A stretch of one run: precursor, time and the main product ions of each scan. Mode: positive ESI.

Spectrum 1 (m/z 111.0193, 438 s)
<peaks>
77.9988 <100>
88.0007 <92>
92.0235 <55>
99.0130 <63>
100.0324 <58>
100.9591 <77>
102.0305 <36>
</peaks>

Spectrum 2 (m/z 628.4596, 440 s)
<peaks>
87.0411 <74>
89.0632 <73>
141.0979 <90>
165.0556 <100>
171.1173 <77>
217.1281 <74>
239.1277 <73>
279.1645 <69>
318.1755 <71>
351.2624 <79>
378.3491 <68>
395.3171 <82>
441.8359 <76>
611.2836 <76>
</peaks>

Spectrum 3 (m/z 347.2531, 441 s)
<peaks>
109.1050 <80>
137.1353 <78>
149.1339 <100>
167.1385 <46>
213.2001 <94>
217.0225 <55>
274.1648 <63>
295.9197 <85>
302.0217 <78>
303.0293 <55>
305.1452 <70>
313.2702 <76>
314.0330 <68>
333.3009 <53>
</peaks>

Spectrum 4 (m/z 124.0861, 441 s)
<peaks>
108.5367 <37>
124.0861 <100>
</peaks>

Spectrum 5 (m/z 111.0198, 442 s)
<peaks>
77.9988 <100>
87.0049 <97>
99.0122 <97>
100.0065 <74>
108.8788 <40>
109.0967 <24>
</peaks>

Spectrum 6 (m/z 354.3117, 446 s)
<peaks>
90.0509 <79>
99.0664 <87>
125.8493 <90>
149.0223 <93>
156.1357 <73>
165.0530 <73>
171.1199 <76>
189.0087 <73>
190.9981 <83>
269.9775 <97>
318.0797 <84>
331.3128 <71>
352.2130 <84>
354.3143 <100>
</peaks>

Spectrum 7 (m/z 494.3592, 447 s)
<peaks>
109.0967 <55>
168.0367 <45>
199.1244 <52>
203.1136 <41>
309.2323 <45>
313.1319 <43>
322.3411 <74>
324.3503 <41>
393.2053 <50>
415.3593 <52>
451.3512 <41>
458.7980 <39>
476.3579 <39>
494.3524 <100>
</peaks>

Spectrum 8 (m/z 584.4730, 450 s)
<peaks>
89.0633 <72>
107.9661 <64>
149.9657 <56>
161.0643 <85>
184.0730 <74>
195.1223 <53>
214.0606 <61>
238.1116 <54>
295.1673 <55>
346.2547 <59>
351.2964 <51>
427.3669 <66>
560.8693 <83>
584.4659 <100>
</peaks>

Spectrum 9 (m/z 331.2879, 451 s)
<peaks>
97.0978 <39>
101.1191 <46>
149.0567 <100>
197.2469 <5>
266.2509 <37>
273.1952 <30>
299.1230 <38>
299.9695 <29>
311.1866 <43>
311.2533 <38>
326.6787 <67>
329.2112 <33>
</peaks>

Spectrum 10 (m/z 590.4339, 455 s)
<peaks>
100.9911 <19>
113.0988 <23>
189.0909 <21>
237.1155 <19>
245.2191 <23>
317.2119 <17>
318.1793 <18>
434.3757 <19>
528.8494 <17>
541.4268 <20>
588.2810 <24>
588.3340 <21>
588.4017 <19>
590.4329 <100>
</peaks>

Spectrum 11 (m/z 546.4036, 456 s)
<peaks>
101.0390 <20>
139.1096 <23>
193.1195 <30>
247.1466 <23>
255.1612 <19>
265.2006 <22>
283.2616 <23>
425.3409 <20>
449.4360 <20>
480.3270 <19>
492.3126 <23>
531.4031 <23>
544.4107 <25>
546.4054 <100>
</peaks>

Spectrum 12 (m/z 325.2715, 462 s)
<peaks>
97.1006 <23>
111.1181 <18>
117.0933 <22>
146.9162 <28>
167.1104 <21>
173.9926 <19>
264.9904 <19>
267.1533 <21>
285.2694 <18>
289.2554 <22>
299.9795 <22>
310.3173 <30>
311.2986 <18>
325.2723 <100>
</peaks>

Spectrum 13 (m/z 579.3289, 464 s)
<peaks>
133.0893 <26>
180.9893 <44>
191.0092 <61>
234.9946 <66>
242.8650 <31>
253.2215 <26>
262.9966 <100>
293.1141 <37>
294.1205 <48>
373.2661 <24>
449.1956 <29>
453.2370 <31>
505.2516 <65>
579.3301 <81>
</peaks>

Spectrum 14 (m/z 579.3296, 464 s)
<peaks>
145.1288 <15>
162.9812 <18>
180.9913 <18>
235.0048 <18>
244.9814 <22>
262.9909 <100>
283.2782 <14>
313.2691 <15>
319.0563 <13>
435.2334 <14>
449.1992 <27>
505.2480 <27>
577.4039 <32>
579.3264 <26>
</peaks>

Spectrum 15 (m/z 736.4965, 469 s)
<peaks>
115.0757 <67>
133.0844 <100>
177.1102 <55>
184.0762 <49>
199.1273 <42>
243.1579 <54>
549.2723 <43>
726.0090 <42>
727.4827 <62>
733.4338 <48>
733.5114 <75>
734.0117 <97>
734.5151 <45>
736.5032 <87>
</peaks>

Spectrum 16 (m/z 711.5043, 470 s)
<peaks>
90.0717 <38>
125.0278 <39>
186.1174 <45>
210.1230 <37>
244.1213 <44>
309.2010 <37>
320.2000 <40>
363.2142 <36>
458.7854 <47>
655.4845 <40>
691.5125 <38>
708.4670 <48>
709.4326 <68>
711.4971 <100>
</peaks>

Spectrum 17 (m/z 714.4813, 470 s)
<peaks>
131.0810 <57>
133.0833 <65>
163.1432 <60>
167.1386 <63>
177.1131 <57>
314.3327 <56>
325.2856 <64>
399.2161 <56>
483.3423 <61>
705.5566 <66>
711.4417 <74>
711.4933 <72>
711.9949 <79>
712.4843 <100>
</peaks>

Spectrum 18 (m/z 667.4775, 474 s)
<peaks>
119.0851 <30>
131.0879 <27>
133.0825 <39>
169.0847 <26>
184.0674 <27>
211.0953 <37>
364.1963 <28>
498.3121 <27>
519.2471 <28>
520.3621 <26>
649.4016 <27>
664.4208 <27>
664.4662 <27>
665.4366 <100>
</peaks>

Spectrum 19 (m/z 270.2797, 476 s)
<peaks>
175.1534 <33>
213.1682 <38>
228.2308 <39>
244.0560 <6>
251.2323 <59>
253.2119 <50>
270.2762 <100>
</peaks>

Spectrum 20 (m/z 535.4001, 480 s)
<peaks>
89.0588 <32>
133.0853 <66>
144.0765 <40>
177.1110 <46>
188.1035 <44>
243.1519 <37>
414.7585 <53>
417.2424 <35>
526.8863 <78>
527.3947 <71>
527.8873 <55>
529.3602 <92>
529.8659 <52>
535.3961 <100>
</peaks>

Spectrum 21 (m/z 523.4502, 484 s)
<peaks>
173.1868 <4>
190.1500 <3>
209.1091 <6>
211.1320 <6>
245.1741 <3>
313.3265 <4>
348.0736 <3>
381.3882 <4>
479.4761 <6>
507.3680 <3>
520.9506 <4>
521.4354 <46>
521.5588 <4>
523.4507 <100>
</peaks>

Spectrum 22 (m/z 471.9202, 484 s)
<peaks>
133.1079 <36>
177.1455 <41>
188.1306 <100>
221.1772 <61>
232.1688 <26>
322.2912 <32>
351.2600 <32>
377.2782 <25>
378.2752 <27>
410.8566 <23>
437.3102 <23>
460.9312 <36>
463.4037 <44>
463.9060 <32>
</peaks>

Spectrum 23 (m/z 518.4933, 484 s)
<peaks>
97.1178 <14>
171.1305 <30>
209.1132 <20>
214.1612 <13>
227.1666 <88>
228.1746 <15>
243.1628 <32>
245.1816 <54>
246.1819 <21>
313.3279 <100>
314.3341 <30>
481.4408 <43>
483.4522 <93>
484.4547 <30>
</peaks>

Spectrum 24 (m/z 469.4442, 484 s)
<peaks>
89.0713 <59>
124.1018 <47>
133.1090 <58>
155.1234 <43>
177.1469 <47>
297.8483 <36>
313.3619 <44>
340.7631 <57>
377.2883 <37>
460.9226 <100>
463.4070 <61>
463.9077 <49>
464.4305 <42>
469.4495 <64>
</peaks>

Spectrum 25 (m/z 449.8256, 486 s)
<peaks>
75.8940 <75>
83.0864 <93>
90.9764 <80>
127.0184 <72>
133.0878 <69>
184.9502 <80>
210.1200 <100>
297.1968 <67>
318.1952 <81>
329.6852 <91>
330.2016 <68>
377.2130 <74>
441.3086 <78>
447.3647 <79>
</peaks>

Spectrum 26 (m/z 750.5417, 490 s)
<peaks>
148.9618 <8>
177.1111 <7>
209.1386 <9>
287.1494 <8>
323.2452 <9>
324.3004 <9>
347.1465 <8>
349.2721 <8>
421.3163 <8>
423.3427 <16>
497.0437 <9>
598.9462 <8>
616.9592 <8>
750.5411 <100>
</peaks>

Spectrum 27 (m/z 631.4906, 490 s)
<peaks>
111.1139 <50>
133.1070 <56>
135.1221 <100>
157.1005 <56>
169.1002 <66>
213.1306 <53>
219.1100 <50>
227.1781 <60>
273.2621 <63>
381.3522 <70>
425.3413 <96>
425.3821 <62>
443.3520 <57>
444.3577 <92>
</peaks>

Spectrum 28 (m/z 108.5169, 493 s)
<peaks>
99.5101 <67>
108.5182 <100>
</peaks>

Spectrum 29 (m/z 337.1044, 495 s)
<peaks>
121.1002 <38>
151.0850 <38>
161.1510 <39>
165.1272 <34>
179.1781 <37>
181.1633 <36>
185.1559 <29>
200.9465 <37>
263.2360 <35>
280.2617 <46>
298.3065 <36>
301.2927 <34>
318.8852 <35>
337.1055 <100>
</peaks>

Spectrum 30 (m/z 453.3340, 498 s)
<peaks>
95.0847 <8>
123.1411 <8>
187.0407 <9>
187.1505 <12>
189.1615 <8>
191.1833 <9>
202.1697 <9>
203.1972 <8>
205.1929 <8>
217.1873 <8>
243.2184 <8>
391.3865 <9>
451.3495 <10>
453.3316 <100>
</peaks>

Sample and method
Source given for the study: Homo sapiens
Mass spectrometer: maXis
Preparation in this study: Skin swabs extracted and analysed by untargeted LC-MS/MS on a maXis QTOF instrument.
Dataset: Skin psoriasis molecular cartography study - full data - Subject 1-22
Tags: Skin, Psoriasis
Accession: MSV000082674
